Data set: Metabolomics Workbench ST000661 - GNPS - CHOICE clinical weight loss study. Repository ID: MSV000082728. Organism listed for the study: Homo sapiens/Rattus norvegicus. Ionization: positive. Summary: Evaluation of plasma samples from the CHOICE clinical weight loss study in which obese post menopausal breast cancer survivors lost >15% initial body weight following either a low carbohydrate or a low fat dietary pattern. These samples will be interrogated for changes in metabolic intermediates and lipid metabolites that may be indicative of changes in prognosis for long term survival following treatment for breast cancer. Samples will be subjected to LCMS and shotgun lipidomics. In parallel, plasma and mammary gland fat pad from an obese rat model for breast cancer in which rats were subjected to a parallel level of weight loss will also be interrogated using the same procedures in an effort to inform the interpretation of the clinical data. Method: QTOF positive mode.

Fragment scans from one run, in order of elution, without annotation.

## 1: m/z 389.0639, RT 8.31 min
mz=195.036 int=100, mz=116.969 int=36, mz=371.052 int=16, mz=389.064 int=5, mz=134.980 int=4, mz=152.988 int=2

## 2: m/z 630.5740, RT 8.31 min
mz=630.577 int=100, mz=630.609 int=71, mz=630.386 int=45, mz=630.497 int=20, mz=630.553 int=15, mz=630.648 int=15, mz=630.441 int=10, mz=630.416 int=5

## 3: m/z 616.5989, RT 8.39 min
mz=616.600 int=100, mz=262.256 int=32, mz=598.588 int=8, mz=581.538 int=8, mz=262.282 int=4, mz=314.276 int=2, mz=614.623 int=2, mz=586.575 int=2
mz=248.241 int=2, mz=280.287 int=1

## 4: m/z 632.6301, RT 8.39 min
mz=632.629 int=100, mz=264.269 int=38, mz=614.616 int=12, mz=282.278 int=6, mz=602.607 int=4, mz=252.269 int=4, mz=265.279 int=4, mz=266.272 int=3
mz=265.262 int=1, mz=55.058 int=1

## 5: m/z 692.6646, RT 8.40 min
mz=692.666 int=100, mz=280.267 int=14, mz=298.277 int=9, mz=674.643 int=3, mz=59.070 int=2, mz=59.075 int=2, mz=263.244 int=2, mz=59.065 int=2

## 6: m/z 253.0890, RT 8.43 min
mz=195.036 int=100, mz=116.969 int=75, mz=59.064 int=41, mz=253.087 int=11, mz=134.979 int=7, mz=88.940 int=3, mz=114.953 int=3, mz=152.991 int=2

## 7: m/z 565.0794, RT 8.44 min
mz=371.055 int=100, mz=195.036 int=27, mz=329.009 int=16, mz=565.083 int=10, mz=310.998 int=6, mz=116.968 int=6, mz=295.001 int=3, mz=353.041 int=2
mz=252.957 int=2, mz=369.870 int=2

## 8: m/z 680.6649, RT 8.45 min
mz=680.665 int=100, mz=59.065 int=18, mz=670.607 int=12, mz=604.594 int=5, mz=663.454 int=3, mz=663.432 int=2, mz=662.646 int=2, mz=551.323 int=2
mz=607.378 int=1, mz=264.267 int=1, mz=670.632 int=1

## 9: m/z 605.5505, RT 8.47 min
mz=605.548 int=100, mz=264.268 int=43, mz=265.272 int=43, mz=236.237 int=30, mz=237.240 int=30, mz=587.597 int=24, mz=575.592 int=15, mz=250.254 int=10
mz=224.234 int=8, mz=283.283 int=8, mz=251.261 int=7, mz=217.018 int=7, mz=253.271 int=5, mz=252.269 int=5

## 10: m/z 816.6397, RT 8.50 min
mz=195.036 int=100, mz=816.644 int=79, mz=184.073 int=64, mz=185.077 int=8, mz=116.969 int=6, mz=604.599 int=6, mz=757.522 int=3, mz=798.691 int=3
mz=622.597 int=3

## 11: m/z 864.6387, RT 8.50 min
mz=670.606 int=100, mz=864.650 int=57, mz=217.017 int=8, mz=644.601 int=6, mz=806.585 int=4, mz=805.621 int=2

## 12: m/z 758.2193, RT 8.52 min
mz=758.220 int=100, mz=281.051 int=18, mz=503.107 int=14, mz=429.088 int=9, mz=341.018 int=9, mz=415.036 int=6, mz=355.068 int=5, mz=221.083 int=3
mz=326.965 int=2, mz=147.066 int=2, mz=207.032 int=2, mz=266.998 int=1, mz=299.061 int=1, mz=295.101 int=1

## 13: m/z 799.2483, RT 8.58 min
mz=411.046 int=100, mz=217.018 int=55, mz=605.073 int=30, mz=587.055 int=23, mz=781.086 int=8, mz=393.036 int=3, mz=799.243 int=3

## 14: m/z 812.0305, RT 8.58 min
mz=618.004 int=100, mz=812.037 int=19, mz=441.989 int=11, mz=184.073 int=10, mz=515.902 int=5, mz=575.952 int=2

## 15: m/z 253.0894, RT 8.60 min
mz=195.036 int=100, mz=116.969 int=82, mz=59.064 int=40, mz=253.090 int=12, mz=134.980 int=7, mz=88.939 int=4, mz=114.955 int=3, mz=152.988 int=2

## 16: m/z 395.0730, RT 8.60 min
mz=201.044 int=100, mz=395.074 int=44, mz=140.985 int=11, mz=98.941 int=10, mz=219.055 int=3, mz=158.997 int=3, mz=294.005 int=2, mz=114.934 int=2

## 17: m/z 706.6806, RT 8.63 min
mz=706.678 int=100, mz=59.065 int=17, mz=671.554 int=13, mz=333.278 int=11, mz=648.627 int=6, mz=385.346 int=6, mz=630.612 int=5, mz=689.563 int=4
mz=339.294 int=4, mz=690.639 int=4, mz=647.547 int=4, mz=59.079 int=3, mz=629.529 int=3, mz=612.605 int=3

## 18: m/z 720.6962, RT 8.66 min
mz=720.693 int=100, mz=579.533 int=50, mz=59.065 int=10, mz=184.075 int=5, mz=662.655 int=4

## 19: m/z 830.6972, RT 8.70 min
mz=830.688 int=100, mz=195.036 int=45, mz=184.073 int=11, mz=116.969 int=3, mz=618.618 int=2, mz=828.049 int=1

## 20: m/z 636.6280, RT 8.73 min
mz=618.614 int=100, mz=264.269 int=25, mz=250.252 int=20, mz=636.624 int=16, mz=600.606 int=10, mz=268.264 int=4, mz=282.281 int=4, mz=236.235 int=3
mz=252.271 int=3, mz=588.611 int=3

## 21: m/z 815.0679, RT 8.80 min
mz=603.029 int=100, mz=621.039 int=95, mz=797.057 int=68, mz=427.010 int=61, mz=815.067 int=42, mz=324.909 int=5, mz=445.020 int=5, mz=184.073 int=4
mz=232.983 int=4, mz=518.938 int=3, mz=500.926 int=2

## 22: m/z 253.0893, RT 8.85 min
mz=195.036 int=100, mz=116.968 int=81, mz=59.065 int=41, mz=253.089 int=9, mz=134.978 int=7, mz=152.991 int=4, mz=114.954 int=3, mz=88.938 int=3

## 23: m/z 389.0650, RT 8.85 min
mz=195.036 int=100, mz=116.968 int=38, mz=371.053 int=16, mz=134.978 int=5, mz=389.061 int=4, mz=152.989 int=3

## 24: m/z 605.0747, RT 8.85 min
mz=217.017 int=100, mz=411.043 int=85, mz=587.043 int=5, mz=219.923 int=2

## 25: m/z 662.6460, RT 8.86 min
mz=662.638 int=100, mz=644.633 int=37, mz=264.269 int=17, mz=632.638 int=13, mz=262.250 int=5, mz=308.295 int=3, mz=252.264 int=2, mz=278.284 int=2
mz=398.395 int=2

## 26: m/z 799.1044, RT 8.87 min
mz=411.045 int=100, mz=217.018 int=54, mz=605.069 int=30, mz=587.051 int=11, mz=781.078 int=5, mz=799.115 int=4, mz=393.038 int=3

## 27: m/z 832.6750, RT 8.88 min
mz=649.517 int=100, mz=773.509 int=97, mz=184.074 int=69, mz=195.036 int=46, mz=772.585 int=28, mz=744.482 int=26, mz=146.984 int=16, mz=217.015 int=13
mz=772.607 int=13, mz=774.567 int=12, mz=516.363 int=10, mz=814.562 int=9, mz=649.542 int=9, mz=515.343 int=5

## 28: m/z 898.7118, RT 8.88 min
mz=898.721 int=100, mz=184.072 int=10, mz=587.474 int=2, mz=704.657 int=1, mz=838.605 int=1, mz=839.580 int=1, mz=863.697 int=1, mz=616.507 int=1
mz=672.610 int=1, mz=587.454 int=1, mz=839.593 int=1, mz=613.483 int=1, mz=672.665 int=1

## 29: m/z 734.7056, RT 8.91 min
mz=734.712 int=100, mz=184.074 int=54, mz=716.619 int=23, mz=669.340 int=20, mz=59.062 int=15, mz=356.968 int=13, mz=579.529 int=12, mz=674.632 int=10
mz=609.260 int=10, mz=491.408 int=10, mz=437.367 int=7, mz=633.625 int=7, mz=125.004 int=4, mz=185.078 int=4

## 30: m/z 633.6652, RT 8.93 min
mz=264.268 int=100, mz=265.272 int=80, mz=615.626 int=37, mz=282.280 int=13, mz=283.283 int=12, mz=252.268 int=10, mz=603.625 int=8, mz=253.271 int=7
mz=369.391 int=4, mz=631.639 int=4, mz=368.387 int=3, mz=250.252 int=2

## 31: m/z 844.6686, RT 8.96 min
mz=844.672 int=100, mz=195.036 int=83, mz=786.597 int=9, mz=184.073 int=9, mz=632.635 int=6, mz=116.969 int=6, mz=785.545 int=3, mz=827.705 int=2
mz=842.009 int=2

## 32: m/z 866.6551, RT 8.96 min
mz=672.625 int=100, mz=866.656 int=68, mz=217.019 int=9, mz=808.587 int=6, mz=781.545 int=3

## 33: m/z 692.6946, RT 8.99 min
mz=692.699 int=100, mz=59.064 int=13, mz=657.572 int=5, mz=674.667 int=4, mz=647.456 int=3, mz=594.522 int=2, mz=339.290 int=2, mz=393.333 int=2
mz=674.639 int=2, mz=657.628 int=2, mz=634.654 int=2, mz=577.514 int=2, mz=634.639 int=1, mz=674.582 int=1

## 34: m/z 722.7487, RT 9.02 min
mz=59.064 int=100, mz=686.641 int=20, mz=646.648 int=18, mz=720.429 int=18, mz=397.276 int=10, mz=607.395 int=9, mz=278.285 int=7, mz=398.285 int=6
mz=705.623 int=5, mz=663.465 int=5, mz=664.653 int=3, mz=451.211 int=3

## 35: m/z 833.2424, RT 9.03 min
mz=833.237 int=100, mz=355.069 int=17, mz=356.077 int=13, mz=184.072 int=6, mz=221.084 int=6, mz=281.050 int=5, mz=341.014 int=5, mz=416.030 int=4
mz=282.056 int=3, mz=415.045 int=3, mz=429.082 int=2, mz=649.507 int=2, mz=639.181 int=2, mz=620.015 int=2

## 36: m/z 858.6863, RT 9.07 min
mz=195.035 int=100, mz=184.073 int=82, mz=116.968 int=8, mz=646.635 int=7, mz=763.496 int=5, mz=775.552 int=4, mz=798.471 int=4, mz=646.659 int=3

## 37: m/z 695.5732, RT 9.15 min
mz=580.535 int=100, mz=695.580 int=97, mz=369.348 int=17, mz=309.248 int=5, mz=678.515 int=4, mz=327.251 int=4, mz=579.541 int=4

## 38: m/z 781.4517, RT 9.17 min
mz=781.463 int=100, mz=587.047 int=79, mz=598.488 int=72, mz=184.073 int=40, mz=587.072 int=28, mz=722.486 int=26, mz=743.449 int=24, mz=411.037 int=17
mz=597.474 int=12, mz=587.096 int=10, mz=576.495 int=9, mz=746.614 int=7, mz=722.534 int=3

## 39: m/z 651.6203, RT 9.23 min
mz=415.205 int=100, mz=591.370 int=95, mz=591.414 int=95, mz=369.350 int=94, mz=633.655 int=49, mz=161.128 int=12

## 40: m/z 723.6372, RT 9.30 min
mz=723.638 int=100, mz=59.064 int=12, mz=663.448 int=9, mz=607.388 int=8, mz=551.333 int=4, mz=721.337 int=1, mz=705.663 int=1, mz=663.367 int=1
mz=309.042 int=1, mz=439.206 int=1, mz=591.360 int=1, mz=591.381 int=1, mz=495.258 int=1, mz=319.221 int=1

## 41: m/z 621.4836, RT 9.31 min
mz=621.486 int=100, mz=426.996 int=14, mz=509.194 int=9, mz=271.198 int=5, mz=133.107 int=3, mz=195.025 int=1

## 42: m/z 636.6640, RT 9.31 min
mz=636.665 int=100, mz=618.651 int=28, mz=268.300 int=18, mz=368.386 int=8, mz=286.313 int=5, mz=368.412 int=2, mz=340.355 int=1, mz=634.650 int=1

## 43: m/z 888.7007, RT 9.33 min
mz=888.694 int=100, mz=591.491 int=18, mz=589.481 int=16, mz=575.511 int=12, mz=569.457 int=10, mz=601.518 int=8, mz=871.746 int=7, mz=615.490 int=6
mz=617.464 int=4, mz=591.433 int=4, mz=871.675 int=3, mz=853.704 int=3, mz=621.502 int=3, mz=597.477 int=3

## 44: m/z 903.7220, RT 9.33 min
mz=709.543 int=100, mz=893.677 int=35, mz=577.522 int=32, mz=647.503 int=30, mz=843.415 int=25, mz=621.495 int=21, mz=709.573 int=20, mz=900.862 int=15
mz=184.076 int=10, mz=59.062 int=9, mz=709.612 int=9, mz=285.226 int=9

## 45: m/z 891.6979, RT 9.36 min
mz=891.706 int=100, mz=597.487 int=20, mz=599.503 int=12, mz=873.699 int=4, mz=337.274 int=2, mz=831.671 int=2, mz=592.492 int=2, mz=613.472 int=1
mz=611.465 int=1, mz=603.517 int=1, mz=601.507 int=1, mz=591.502 int=1, mz=874.706 int=1, mz=697.607 int=1

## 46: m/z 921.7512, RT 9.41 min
mz=921.748 int=100, mz=685.552 int=13, mz=914.694 int=3, mz=619.465 int=3, mz=727.590 int=2, mz=685.451 int=2, mz=611.490 int=2, mz=918.794 int=1
mz=639.484 int=1

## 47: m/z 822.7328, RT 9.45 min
mz=822.730 int=100, mz=184.074 int=7, mz=787.666 int=7, mz=540.473 int=4, mz=745.617 int=3, mz=762.635 int=3, mz=805.670 int=3, mz=549.490 int=3
mz=474.327 int=2, mz=745.644 int=2, mz=763.445 int=2, mz=462.310 int=2, mz=639.597 int=2, mz=804.728 int=1

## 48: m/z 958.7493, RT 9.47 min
mz=958.749 int=100, mz=647.503 int=22, mz=649.513 int=15, mz=941.714 int=13, mz=613.485 int=7, mz=637.487 int=4, mz=919.667 int=3, mz=898.581 int=2
mz=647.558 int=2, mz=923.709 int=1, mz=671.514 int=1, mz=639.502 int=1, mz=599.491 int=1, mz=775.550 int=1

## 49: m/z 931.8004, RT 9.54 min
mz=931.797 int=100, mz=59.064 int=5, mz=846.675 int=3, mz=575.498 int=3, mz=573.492 int=1, mz=602.505 int=1, mz=603.535 int=1, mz=596.268 int=1

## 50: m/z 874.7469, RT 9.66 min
mz=871.681 int=100, mz=601.512 int=40, mz=575.501 int=19, mz=577.518 int=18, mz=563.501 int=15, mz=577.509 int=14, mz=601.546 int=11, mz=574.501 int=9
mz=337.267 int=7, mz=871.924 int=5, mz=576.501 int=4, mz=570.515 int=4, mz=184.072 int=4

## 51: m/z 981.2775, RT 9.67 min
mz=981.275 int=100, mz=921.691 int=61, mz=430.102 int=14, mz=503.101 int=9, mz=281.050 int=6, mz=641.447 int=5, mz=355.085 int=4, mz=429.093 int=4
mz=504.109 int=3, mz=341.014 int=3, mz=355.070 int=3, mz=787.617 int=3, mz=342.026 int=3, mz=337.289 int=3

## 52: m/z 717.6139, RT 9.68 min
mz=717.618 int=100, mz=369.349 int=25, mz=184.073 int=11

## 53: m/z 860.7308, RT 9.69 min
mz=549.485 int=100, mz=860.728 int=92, mz=843.705 int=19, mz=577.516 int=13, mz=551.500 int=12, mz=573.490 int=9, mz=575.504 int=8, mz=825.689 int=5
mz=547.472 int=4, mz=589.498 int=4, mz=577.538 int=3, mz=615.502 int=3, mz=313.277 int=3, mz=587.457 int=2

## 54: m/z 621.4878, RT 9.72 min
mz=621.485 int=100, mz=509.184 int=9, mz=427.354 int=7, mz=603.027 int=6, mz=565.249 int=6, mz=195.042 int=5, mz=556.250 int=4, mz=337.280 int=4
mz=335.254 int=3, mz=427.015 int=2, mz=324.914 int=2, mz=141.067 int=2, mz=281.020 int=2, mz=119.088 int=2

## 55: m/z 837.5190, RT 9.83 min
mz=837.521 int=100, mz=493.419 int=17, mz=547.468 int=14, mz=549.493 int=10, mz=519.437 int=7, mz=495.439 int=7, mz=521.462 int=6, mz=463.486 int=6
mz=575.499 int=6, mz=603.539 int=4, mz=495.413 int=3, mz=237.222 int=3, mz=184.078 int=1

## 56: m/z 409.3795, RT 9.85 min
mz=409.383 int=100, mz=217.018 int=14, mz=116.968 int=11, mz=195.041 int=8, mz=353.327 int=7, mz=187.149 int=7, mz=137.137 int=6, mz=195.034 int=5
mz=147.118 int=4, mz=327.304 int=4, mz=133.102 int=4, mz=135.116 int=3, mz=307.977 int=2, mz=177.165 int=2

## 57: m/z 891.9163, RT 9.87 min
mz=874.693 int=100, mz=604.533 int=32, mz=603.520 int=24, mz=602.522 int=10, mz=576.504 int=9, mz=618.512 int=5, mz=578.521 int=5, mz=578.501 int=5
mz=572.474 int=5, mz=605.546 int=4, mz=592.496 int=4, mz=606.549 int=4, mz=607.292 int=3, mz=597.481 int=3

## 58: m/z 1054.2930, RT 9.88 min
mz=1054.294 int=100, mz=355.070 int=15, mz=503.105 int=7, mz=429.089 int=7, mz=281.049 int=4, mz=1050.911 int=3, mz=295.105 int=3, mz=341.021 int=2
mz=221.084 int=2, mz=184.074 int=2, mz=415.041 int=2, mz=1037.290 int=2, mz=1037.256 int=2, mz=207.035 int=1

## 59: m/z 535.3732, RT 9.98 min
mz=535.378 int=100, mz=197.079 int=51, mz=135.123 int=10, mz=109.098 int=5, mz=283.313 int=4, mz=116.970 int=2

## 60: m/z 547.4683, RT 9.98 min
mz=547.467 int=100, mz=135.113 int=10, mz=427.005 int=8, mz=265.269 int=4, mz=195.033 int=2

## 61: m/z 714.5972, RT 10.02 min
mz=369.353 int=100, mz=714.594 int=37, mz=367.335 int=9, mz=385.347 int=5, mz=123.118 int=5, mz=147.118 int=5, mz=189.157 int=5, mz=273.255 int=4
mz=616.505 int=4, mz=551.410 int=3, mz=161.133 int=3, mz=215.177 int=3, mz=179.188 int=3, mz=245.220 int=2

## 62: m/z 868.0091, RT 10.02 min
mz=579.530 int=100, mz=597.476 int=77, mz=580.534 int=51, mz=578.532 int=46, mz=578.513 int=42, mz=603.584 int=39, mz=585.572 int=34, mz=575.493 int=34
mz=550.495 int=33, mz=262.251 int=31, mz=865.099 int=31, mz=586.569 int=25, mz=594.502 int=17, mz=580.523 int=17

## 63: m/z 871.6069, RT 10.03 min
mz=576.505 int=100, mz=574.489 int=89, mz=854.726 int=73, mz=598.488 int=71, mz=575.502 int=61, mz=573.486 int=51, mz=600.504 int=45, mz=597.487 int=37
mz=599.499 int=24, mz=572.474 int=19, mz=571.472 int=11, mz=836.720 int=11, mz=261.220 int=9, mz=602.520 int=9

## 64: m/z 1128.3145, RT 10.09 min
mz=1128.313 int=100, mz=429.088 int=13, mz=355.071 int=11, mz=1111.280 int=5, mz=503.100 int=3, mz=281.050 int=3, mz=221.084 int=3, mz=341.011 int=2
mz=625.519 int=2, mz=649.505 int=2, mz=207.032 int=1, mz=577.129 int=1, mz=369.118 int=1, mz=339.293 int=1

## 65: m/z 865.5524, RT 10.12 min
mz=865.556 int=100, mz=561.483 int=12, mz=563.508 int=11, mz=599.497 int=9, mz=197.080 int=7, mz=491.520 int=6, mz=577.524 int=6, mz=601.526 int=6
mz=563.479 int=4, mz=780.545 int=4, mz=339.287 int=4, mz=559.486 int=3, mz=559.460 int=3, mz=578.511 int=2

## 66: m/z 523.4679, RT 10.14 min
mz=523.472 int=100, mz=341.019 int=9, mz=95.086 int=3, mz=109.104 int=2

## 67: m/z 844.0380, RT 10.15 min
mz=825.694 int=100, mz=586.580 int=51, mz=559.554 int=27, mz=577.509 int=17, mz=298.112 int=16, mz=263.254 int=15, mz=264.266 int=11, mz=265.272 int=8
mz=111.132 int=7, mz=578.530 int=6, mz=560.564 int=5, mz=238.241 int=4, mz=151.072 int=3

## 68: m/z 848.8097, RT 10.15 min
mz=550.491 int=100, mz=551.493 int=96, mz=575.495 int=91, mz=549.481 int=80, mz=577.509 int=72, mz=574.490 int=65, mz=576.506 int=61, mz=603.525 int=53
mz=548.475 int=48, mz=602.521 int=41, mz=831.732 int=28, mz=573.487 int=16, mz=547.471 int=15, mz=601.516 int=10

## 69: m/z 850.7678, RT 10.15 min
mz=850.765 int=100, mz=551.491 int=20, mz=577.503 int=19, mz=576.501 int=17, mz=550.487 int=16, mz=575.493 int=12, mz=552.495 int=11, mz=578.512 int=9
mz=549.475 int=9, mz=553.502 int=8, mz=604.527 int=8, mz=603.527 int=7, mz=605.534 int=5, mz=574.485 int=5

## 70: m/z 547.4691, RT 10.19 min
mz=547.471 int=100, mz=460.208 int=14, mz=195.030 int=9, mz=237.224 int=5, mz=217.019 int=5, mz=427.017 int=3, mz=319.253 int=3, mz=93.072 int=2

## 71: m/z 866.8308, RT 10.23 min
mz=866.829 int=100, mz=586.589 int=17, mz=264.268 int=13, mz=236.237 int=5, mz=584.574 int=3, mz=855.739 int=2, mz=262.250 int=2, mz=612.609 int=2
mz=864.093 int=1, mz=586.495 int=1, mz=864.048 int=1, mz=250.250 int=1, mz=364.357 int=1, mz=551.505 int=1

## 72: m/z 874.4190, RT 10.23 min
mz=576.505 int=100, mz=600.504 int=87, mz=575.501 int=54, mz=856.743 int=44, mz=578.521 int=44, mz=574.490 int=43, mz=599.502 int=40, mz=577.512 int=36
mz=601.512 int=25, mz=602.518 int=24, mz=573.482 int=23, mz=857.752 int=13, mz=579.527 int=7, mz=872.761 int=7

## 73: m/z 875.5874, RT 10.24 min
mz=576.503 int=100, mz=578.517 int=100, mz=577.507 int=100, mz=601.506 int=87, mz=575.494 int=83, mz=602.517 int=64, mz=600.501 int=59, mz=858.751 int=48
mz=579.525 int=47, mz=574.490 int=37, mz=857.746 int=32, mz=603.524 int=29, mz=580.524 int=24, mz=604.527 int=15

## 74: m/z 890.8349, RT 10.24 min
mz=890.828 int=100, mz=872.838 int=58, mz=603.530 int=23, mz=577.517 int=15, mz=586.589 int=8, mz=575.505 int=7, mz=634.627 int=6, mz=236.234 int=5
mz=591.525 int=5, mz=268.264 int=4, mz=608.591 int=3, mz=250.255 int=3, mz=264.266 int=2, mz=590.598 int=2

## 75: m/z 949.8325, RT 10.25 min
mz=602.522 int=100, mz=932.774 int=76, mz=650.520 int=65, mz=604.536 int=64, mz=601.517 int=57, mz=603.533 int=41, mz=628.536 int=38, mz=652.536 int=30
mz=649.517 int=30, mz=627.535 int=20, mz=626.524 int=20, mz=651.532 int=13, mz=339.290 int=11, mz=625.515 int=9

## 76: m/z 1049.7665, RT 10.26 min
mz=195.035 int=100, mz=953.749 int=84, mz=1049.769 int=48, mz=903.724 int=13, mz=904.737 int=10, mz=116.970 int=7, mz=903.746 int=5, mz=891.733 int=4
mz=1046.403 int=2, mz=953.704 int=2, mz=929.754 int=2

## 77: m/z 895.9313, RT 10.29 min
mz=892.740 int=100, mz=615.614 int=20, mz=579.535 int=18, mz=580.528 int=15, mz=878.709 int=14, mz=597.480 int=12, mz=612.622 int=9, mz=576.507 int=8
mz=262.251 int=7, mz=577.509 int=7, mz=624.491 int=6, mz=830.675 int=6, mz=614.615 int=5, mz=577.536 int=5

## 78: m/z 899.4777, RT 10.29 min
mz=599.502 int=100, mz=601.520 int=90, mz=603.532 int=88, mz=882.761 int=51, mz=881.755 int=44, mz=600.504 int=35, mz=602.519 int=32, mz=604.536 int=32
mz=625.514 int=25, mz=575.502 int=25, mz=577.519 int=17, mz=261.221 int=10, mz=576.508 int=10, mz=339.288 int=9

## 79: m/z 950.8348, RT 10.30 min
mz=604.535 int=100, mz=605.538 int=88, mz=651.522 int=52, mz=933.778 int=46, mz=603.531 int=43, mz=650.519 int=37, mz=649.512 int=15, mz=602.517 int=15
mz=627.527 int=13, mz=653.543 int=13, mz=629.538 int=12, mz=628.534 int=10, mz=601.516 int=9, mz=626.519 int=8

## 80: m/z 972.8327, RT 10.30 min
mz=627.534 int=100, mz=651.534 int=66, mz=671.501 int=31, mz=955.773 int=23, mz=675.553 int=22, mz=341.303 int=20, mz=599.501 int=13, mz=269.226 int=9
mz=203.178 int=8, mz=287.238 int=7, mz=629.549 int=6, mz=311.234 int=6, mz=605.535 int=6, mz=604.542 int=6

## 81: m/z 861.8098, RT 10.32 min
mz=562.491 int=100, mz=564.508 int=99, mz=604.538 int=90, mz=576.503 int=74, mz=588.506 int=59, mz=561.486 int=58, mz=563.499 int=55, mz=602.521 int=48
mz=603.533 int=47, mz=587.503 int=34, mz=844.756 int=33, mz=601.523 int=30, mz=843.833 int=29, mz=575.503 int=28

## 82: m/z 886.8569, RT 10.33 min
mz=589.518 int=100, mz=599.502 int=51, mz=587.503 int=46, mz=601.518 int=38, mz=869.756 int=31, mz=591.533 int=15, mz=613.517 int=5, mz=868.847 int=5
mz=603.533 int=4, mz=575.502 int=4, mz=563.503 int=3, mz=851.749 int=3, mz=263.239 int=3, mz=615.532 int=2

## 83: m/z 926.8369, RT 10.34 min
mz=909.778 int=100, mz=627.524 int=77, mz=604.537 int=69, mz=605.541 int=67, mz=626.520 int=66, mz=603.530 int=50, mz=653.540 int=47, mz=652.535 int=38
mz=578.521 int=35, mz=579.524 int=29, mz=602.519 int=28, mz=577.512 int=26, mz=625.516 int=23, mz=629.539 int=18

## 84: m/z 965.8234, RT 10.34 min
mz=965.818 int=100, mz=880.746 int=20, mz=59.063 int=3, mz=962.834 int=2, mz=854.739 int=2, mz=591.526 int=2, mz=880.798 int=2, mz=948.788 int=1
mz=875.577 int=1, mz=845.540 int=1, mz=577.516 int=1, mz=59.072 int=1, mz=905.672 int=1, mz=935.549 int=1

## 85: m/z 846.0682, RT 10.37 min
mz=589.599 int=100, mz=588.600 int=82, mz=785.673 int=73, mz=743.610 int=56, mz=265.272 int=53, mz=238.244 int=23, mz=264.270 int=18, mz=221.045 int=17
mz=221.057 int=17, mz=827.724 int=11

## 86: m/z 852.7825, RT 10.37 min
mz=852.778 int=100, mz=578.512 int=21, mz=579.509 int=18, mz=553.505 int=18, mz=552.500 int=14, mz=577.505 int=13, mz=554.512 int=10, mz=551.492 int=10
mz=580.526 int=7, mz=555.511 int=7, mz=554.529 int=5, mz=581.538 int=5, mz=576.499 int=5, mz=577.524 int=5

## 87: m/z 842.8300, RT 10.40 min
mz=842.831 int=100, mz=586.590 int=22, mz=236.237 int=13, mz=264.267 int=9, mz=840.159 int=3, mz=184.073 int=2, mz=577.510 int=2, mz=562.589 int=2
mz=599.505 int=1, mz=560.590 int=1, mz=784.571 int=1, mz=369.344 int=1

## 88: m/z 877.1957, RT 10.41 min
mz=577.511 int=100, mz=603.525 int=94, mz=576.506 int=73, mz=602.521 int=73, mz=579.524 int=71, mz=578.521 int=67, mz=575.502 int=27, mz=601.517 int=23
mz=859.764 int=19, mz=605.540 int=9, mz=604.536 int=7, mz=841.755 int=3, mz=265.252 int=3, mz=263.237 int=3

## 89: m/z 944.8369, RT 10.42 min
mz=944.835 int=100, mz=601.515 int=46, mz=603.530 int=40, mz=599.500 int=11, mz=883.776 int=7, mz=627.528 int=6, mz=265.252 int=5, mz=339.288 int=5
mz=575.501 int=5, mz=263.236 int=4, mz=577.508 int=3, mz=247.241 int=2, mz=865.757 int=2, mz=884.783 int=2

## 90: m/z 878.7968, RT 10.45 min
mz=878.795 int=100, mz=578.516 int=18, mz=579.520 int=15, mz=605.537 int=14, mz=604.528 int=13, mz=603.527 int=9, mz=720.572 int=9, mz=577.514 int=8
mz=581.531 int=6, mz=580.532 int=6, mz=602.518 int=6, mz=606.533 int=5, mz=576.498 int=4, mz=607.550 int=4

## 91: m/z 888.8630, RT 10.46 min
mz=589.517 int=100, mz=601.517 int=61, mz=591.532 int=55, mz=603.533 int=30, mz=871.770 int=10, mz=575.502 int=4, mz=615.532 int=3
